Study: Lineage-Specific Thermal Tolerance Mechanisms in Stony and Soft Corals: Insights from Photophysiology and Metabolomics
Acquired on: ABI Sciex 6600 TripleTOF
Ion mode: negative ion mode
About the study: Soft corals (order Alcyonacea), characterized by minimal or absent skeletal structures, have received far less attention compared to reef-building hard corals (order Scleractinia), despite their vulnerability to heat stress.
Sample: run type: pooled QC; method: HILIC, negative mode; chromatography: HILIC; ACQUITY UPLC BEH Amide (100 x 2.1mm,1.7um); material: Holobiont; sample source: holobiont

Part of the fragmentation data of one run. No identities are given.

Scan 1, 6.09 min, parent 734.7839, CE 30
mz	abundance %
590.8214	32.7
612.8013	100.0
652.7797	64.5
652.7948	8.6
652.8163	51.6
672.9035	17.5

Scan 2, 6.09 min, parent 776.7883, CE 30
mz	abundance %
590.9186	100.0
694.7887	90.4
694.8116	27.1

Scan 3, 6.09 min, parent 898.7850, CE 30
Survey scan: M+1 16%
mz	abundance %
816.7896	100.0

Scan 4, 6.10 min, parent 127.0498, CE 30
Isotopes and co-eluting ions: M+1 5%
mz	abundance %
44.9995	100.0

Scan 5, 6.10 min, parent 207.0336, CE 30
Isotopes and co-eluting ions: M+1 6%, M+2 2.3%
mz	abundance %
41.9990	44.9
56.9947	48.0
59.0147	26.6
82.0339	31.4
82.9758	100.0
100.0362	57.8
100.9731	69.7
122.9619	51.3
150.0154	70.8
166.9449	89.6
167.0421	44.8

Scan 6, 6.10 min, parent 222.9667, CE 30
mz	abundance %
59.0142	100.0

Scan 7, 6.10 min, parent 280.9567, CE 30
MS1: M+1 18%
mz	abundance %
59.0117	3.6
59.0151	20.0
72.9575	16.2
76.9967	25.0
90.9686	4.5
116.9490	100.0
117.0025	10.3
154.9638	17.7
180.9612	12.8
198.9567	13.4

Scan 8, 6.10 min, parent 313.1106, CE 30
mz	abundance %
84.0447	3.5
109.0374	5.9
122.9591	4.2
127.0500	27.8
128.0337	3.8
145.0601	100.0
162.9598	20.5
166.9423	4.9
167.0413	38.5
188.9387	56.0
206.9365	11.6
207.0319	12.3
207.0448	4.1
228.9168	5.7
272.9103	4.7
273.0044	7.8

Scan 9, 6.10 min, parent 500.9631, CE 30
mz	abundance %
145.0575	12.7
294.8972	38.5
294.9301	25.0
312.9856	35.1
312.9967	49.1
354.9404	24.9
355.0105	19.9
376.9070	100.0
376.9477	15.4
378.8663	30.9
394.8468	21.0
394.8691	10.5
395.0002	26.2
400.8583	55.5
400.8746	26.4
418.8647	43.2
418.8806	16.2
418.9517	16.2

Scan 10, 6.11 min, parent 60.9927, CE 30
mz	abundance %
60.9936	100.0

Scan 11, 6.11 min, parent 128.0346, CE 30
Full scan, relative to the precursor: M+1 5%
mz	abundance %
45.9956	100.0

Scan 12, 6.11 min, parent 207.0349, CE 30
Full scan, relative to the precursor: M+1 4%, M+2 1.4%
mz	abundance %
41.9979	18.6
59.9851	17.8
82.9778	36.5
99.9661	5.7
100.9725	28.8
122.9573	63.6
128.0366	13.0
149.0291	14.0
150.0170	42.1
167.0406	100.0
